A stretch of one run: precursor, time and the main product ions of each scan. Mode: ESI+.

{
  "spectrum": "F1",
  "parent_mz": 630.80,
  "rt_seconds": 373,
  "masses": [595.2941,612.2018,459.2255,613.0664,543.2716,586.1796,592.2455,587.1757,594.3163,611.5727,542.4362,503.2815,593.2131,584.0109,507.2600,544.8098,602.3112,515.2792,511.1180,570.0892,572.1228,415.3063],
  "heights": [100,99,56,56,37,26,24,21,21,19,12,11,10,10,10,9,9,9,9,8,8,8]
}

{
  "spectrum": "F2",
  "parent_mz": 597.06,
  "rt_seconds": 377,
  "masses": [578.3060,579.1677,552.2451,481.2258,553.2341,551.2377,561.2662,537.2082,349.2831,533.2411,509.2692,463.2460,580.2192,577.7043,508.1821,539.1645,507.2904,465.2635,564.3656,550.1315,525.2747,455.1971],
  "heights": [100,66,55,43,42,34,30,30,24,21,20,20,19,18,16,16,15,15,14,13,13,12]
}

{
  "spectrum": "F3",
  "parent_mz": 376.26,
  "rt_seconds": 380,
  "masses": [302.1516,293.1829,358.1587,209.0880,292.3656,275.1344],
  "heights": [100,95,40,24,17,6]
}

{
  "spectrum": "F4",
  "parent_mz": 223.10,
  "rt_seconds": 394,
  "masses": [177.0483,205.0804,180.9017,194.9427,178.9790,164.9572,206.9677,198.9116,122.9512,180.0473,193.0933,209.1350,206.2049,145.0014,191.0249,178.1857,213.9419,152.8748,175.0389,148.9974,151.0560,187.1316],
  "heights": [100,75,66,48,28,28,28,23,21,12,12,12,9,8,8,7,7,7,5,5,5,5]
}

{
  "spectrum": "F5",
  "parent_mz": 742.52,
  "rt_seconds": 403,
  "masses": [724.3595,723.3981,463.2583,698.3214,502.1141,725.3094,683.4609,500.2697,464.2231,682.3735],
  "heights": [100,55,13,11,8,7,5,4,4,4]
}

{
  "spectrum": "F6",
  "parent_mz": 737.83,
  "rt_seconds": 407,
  "masses": [719.3395,720.3431,693.3120,551.3015,649.3530,677.1398,679.3804,635.3357,663.3770,705.4045,595.0630],
  "heights": [100,19,14,11,6,5,5,5,4,4,4]
}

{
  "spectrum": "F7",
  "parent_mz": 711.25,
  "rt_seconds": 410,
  "masses": [679.3263,693.3955,692.3856,667.3889,636.3361,651.3301,595.3745,551.2485,666.5226,653.4047,552.3832,623.3033,665.4814,635.2990,652.5876,479.3448,481.3535,507.3247,508.3699,609.3383,639.2906,649.3522],
  "heights": [100,59,34,19,16,16,15,15,14,13,11,9,9,8,8,7,7,6,6,6,5,5]
}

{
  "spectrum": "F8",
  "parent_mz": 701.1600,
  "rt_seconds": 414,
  "masses": [682.3215,683.3134,657.3496,656.3378,613.3455,665.3784,498.3589,641.2218,640.2191,664.3657,639.3756,595.1691,349.2101,525.3586,554.3619,654.4714,569.1939,638.3145,673.4735,655.2881,393.2643,526.2756],
  "heights": [100,74,52,37,17,15,14,14,14,13,12,12,11,11,10,10,10,10,10,9,9,9]
}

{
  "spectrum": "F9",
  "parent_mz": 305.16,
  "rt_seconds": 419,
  "masses": [287.1320,248.9933,261.1245,256.2467,245.1417,286.2378,288.1127,192.9049,277.0920,122.0155,259.0661,159.0430,233.0815,143.0123,295.9859,230.9878,257.1014,244.1660,161.0952,232.0303,184.9366,273.0576],
  "heights": [100,96,52,33,31,22,15,14,13,13,13,12,11,9,9,8,6,6,5,5,5,4]
}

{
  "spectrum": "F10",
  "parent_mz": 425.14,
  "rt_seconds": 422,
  "masses": [407.1108,365.0881,406.1331,379.0639,381.0880,389.1251,310.1196,367.0232,293.0199,415.4618,335.0699,380.1125,351.0853,262.1086,378.1353,357.0408,397.0886,364.3425,408.1756,309.0388,339.0672,396.2638],
  "heights": [100,64,50,28,18,18,15,14,13,13,12,12,12,12,11,11,11,10,9,8,8,7]
}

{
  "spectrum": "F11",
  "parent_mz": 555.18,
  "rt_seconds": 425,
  "masses": [537.1899,409.0863,393.2016,536.1775,510.2314,391.1585,408.2152,526.2599,519.0127,508.1971,511.1422,494.4402,495.2199,438.2427,509.1099,434.9807,497.2097,392.2693,538.2159,527.4233,518.3237,365.1923],
  "heights": [100,82,59,51,35,33,31,19,13,13,13,10,10,9,9,7,7,7,7,6,6,6]
}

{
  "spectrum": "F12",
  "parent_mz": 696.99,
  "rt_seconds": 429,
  "masses": [679.3768,678.4312,653.3091,419.2404,508.2810,507.2410,652.3008,479.2569,609.3608],
  "heights": [100,18,11,10,9,6,6,5,4]
}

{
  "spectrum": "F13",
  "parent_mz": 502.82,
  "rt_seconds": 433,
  "masses": [331.2173,360.8781,484.1398,464.2762,308.0086,485.1297,459.2140,458.1557,415.1913,414.1511,466.2933,389.1162,375.1942,305.1367,456.2318,447.1771,361.9064,442.0603,460.1884,287.0972,413.2188,461.2152],
  "heights": [100,64,53,45,34,33,22,17,16,15,11,11,10,10,10,9,8,8,7,7,7,7]
}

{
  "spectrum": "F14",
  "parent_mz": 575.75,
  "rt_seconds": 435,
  "masses": [557.1658,375.2046,531.2097,560.1444,533.3342,431.1606,445.1439,558.3885,515.1782,412.0887,455.0559,487.2350,349.1948,459.2960,419.2014,393.1570,354.1837,529.2117,547.2750,395.1198,331.1876,532.1786],
  "heights": [100,76,62,57,52,38,30,27,25,23,22,20,19,19,18,18,17,16,15,14,13,12]
}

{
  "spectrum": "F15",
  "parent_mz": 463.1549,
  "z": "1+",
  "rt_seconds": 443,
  "masses": [443.1735,442.2729,414.1754,331.1527,416.2104,415.1397,425.2342,417.2020,386.1743,401.0895,403.1340,305.1312,375.1354,371.0989,387.1301,444.1152,287.1080,373.1607,393.1113,347.1557,451.4363,349.1400],
  "heights": [100,85,34,27,26,24,23,21,19,17,14,14,14,12,12,12,12,10,10,10,10,9]
}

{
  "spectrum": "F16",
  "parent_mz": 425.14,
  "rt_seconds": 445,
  "masses": [407.0832,365.0969,406.1618,379.1693,378.3068,389.1492,310.1312,380.3114,381.1663,351.0749,293.0945,367.0923,356.9340,262.0780,335.0345,312.1328,364.3838,397.1594,277.0901,353.1656,415.9377,392.1810],
  "heights": [100,71,51,30,18,17,15,15,15,13,12,12,12,11,11,10,10,10,8,8,8,8]
}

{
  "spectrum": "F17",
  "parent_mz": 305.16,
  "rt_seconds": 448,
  "masses": [248.9833,287.0847,256.2253,261.0706,245.1159,286.1674,288.1974,122.0342,193.0155,277.0702,259.1234,231.0203,217.1766,159.0683,212.2430,246.0496,233.0434,257.2614,262.1406,215.0747,205.0175,296.2259],
  "heights": [100,94,39,35,34,30,24,17,15,14,12,11,9,8,8,7,7,5,5,5,5,5]
}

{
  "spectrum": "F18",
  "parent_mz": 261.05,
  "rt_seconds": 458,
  "masses": [201.0332,243.0139,218.9226,244.1413,242.1496,129.0559,215.1400,217.0100,204.9290,139.0265,148.0662,187.9814,135.8686,134.8416,123.0762,214.2707,149.0151,147.0536,175.0918,155.0695,162.9234,224.9028],
  "heights": [100,98,70,30,25,21,19,18,17,17,15,13,12,12,10,8,8,8,7,7,6,5]
}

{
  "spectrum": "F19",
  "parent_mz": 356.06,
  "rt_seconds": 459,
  "masses": [266.9620,284.8336,267.9509,337.1013,338.0701,309.0826,340.0174,285.9015,339.0193],
  "heights": [100,25,20,16,8,7,6,5,5]
}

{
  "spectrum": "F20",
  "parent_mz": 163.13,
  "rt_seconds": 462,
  "masses": [120.9079,134.9054,145.0083,132.9481,90.9458,107.0790,147.8886,146.1349,146.8750,92.9775,78.9176,124.9233,133.9832,119.0018],
  "heights": [100,95,37,33,30,26,17,16,11,9,7,7,5,5]
}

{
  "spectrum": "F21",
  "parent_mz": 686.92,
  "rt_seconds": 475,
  "masses": [669.2620,668.2635,525.2487,642.2527,643.2708,375.3058,626.3833,651.3427,627.3009,640.2224,659.3444,649.3583,629.1078,599.3454,650.3494,641.2814,349.2577,393.1527,655.3051,523.2808,624.2644,552.8223],
  "heights": [100,83,37,26,25,19,18,14,13,11,10,10,10,9,9,9,9,8,8,8,8,8]
}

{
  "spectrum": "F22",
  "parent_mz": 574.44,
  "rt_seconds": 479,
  "masses": [556.2837,555.4667,401.2827,375.1934,529.2761,530.2135,452.1964,455.0794,514.8991,366.2823,531.2087,459.2904,528.5161,349.1668,431.2779,560.1479,233.0549,487.3444,451.1921,513.6513,427.1963,433.0378],
  "heights": [100,57,48,44,42,28,26,26,23,20,19,16,16,16,16,15,15,15,14,14,14,13]
}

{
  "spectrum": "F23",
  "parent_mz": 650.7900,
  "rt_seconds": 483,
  "masses": [463.2333,632.1373,507.2940,633.2296,607.3486,591.3088,481.2560,606.4847,563.2616,565.2993,419.2318,589.3240,605.4900,590.4282,604.3005,464.2448,437.2908,613.9508,547.2625,593.3339,641.0829,619.4629],
  "heights": [100,81,46,45,38,33,30,24,23,15,15,13,13,11,11,10,10,10,9,9,9,8]
}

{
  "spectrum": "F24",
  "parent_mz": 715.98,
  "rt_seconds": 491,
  "masses": [679.3317,697.2540,671.3009,680.3186,627.2761,698.2672,657.3934,672.2868,628.3442,669.3356,655.2089,553.0566,591.2628,677.3176,503.2840,609.2510,437.3126,635.3135,599.1758,419.3775,613.1398,658.4554],
  "heights": [100,72,33,30,27,24,20,11,9,8,8,7,7,6,6,6,6,6,6,5,5,5]
}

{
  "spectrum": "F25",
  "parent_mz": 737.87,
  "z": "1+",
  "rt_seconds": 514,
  "masses": [719.3317,720.4291,693.3186,551.1921,663.3537,635.2784,679.4896],
  "heights": [100,17,13,11,5,5,4]
}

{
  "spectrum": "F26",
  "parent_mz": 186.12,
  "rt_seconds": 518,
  "masses": [169.0706,168.0384,157.9452,124.0916,115.0685,128.1288,74.0163,137.0374,154.0087,143.8589,109.1017,140.9771,111.9309,122.0379,140.0476,141.9028,112.8918,125.8715,101.9518,99.8851,66.8868,56.9282],
  "heights": [100,97,23,22,19,17,17,17,17,16,15,15,13,13,12,12,11,10,8,8,7,7]
}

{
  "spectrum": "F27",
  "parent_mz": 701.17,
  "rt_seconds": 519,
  "masses": [683.2619,682.3462,657.2853,656.3207,613.3795,498.1606,665.4041,640.5253,655.2637,569.3342,437.2084,349.1605,572.3056,664.4877,638.5377,393.3615,639.2556,587.1613,673.3461,612.2676,684.2133,585.1407],
  "heights": [100,92,51,29,25,17,17,15,14,13,13,13,12,12,12,12,11,10,10,10,9,9]
}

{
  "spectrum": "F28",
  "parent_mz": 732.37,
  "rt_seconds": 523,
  "masses": [714.3982,713.3068,687.3081,419.2365,547.4222,688.3058,463.3069,689.3049,696.3951,591.3638,605.3430,569.3629,643.3393,545.1259,645.1691,570.4338,673.1752,674.3383,503.2477,695.3405,697.4530,723.5573],
  "heights": [100,65,25,21,21,19,16,14,12,11,11,11,9,9,9,8,8,8,8,8,7,7]
}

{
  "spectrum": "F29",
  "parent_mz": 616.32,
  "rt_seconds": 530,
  "masses": [597.1769,598.1617,571.1228,543.2074,579.2777],
  "heights": [100,33,12,4,4]
}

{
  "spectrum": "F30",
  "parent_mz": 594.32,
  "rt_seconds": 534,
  "masses": [430.1123,575.2513,431.1204,576.2771,549.2549,463.2830],
  "heights": [100,38,19,12,10,7]
}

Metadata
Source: Aspergillus flavus + Ralstonia solanacearum
Mass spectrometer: LTQ FT
Study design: Interactions between the fungus Aspergillus flavus and two Ralstonia solanacearum strains, grown alone or side-by-side on medium, were profiled by mass spectrometry. The design compares co-cultures with monocultures and medium controls under two extraction solvents.
Treatment: co-culture side-by-side
Extract: butanol
Strain: K60-1
Dataset: Peanut Pathogen Interactions
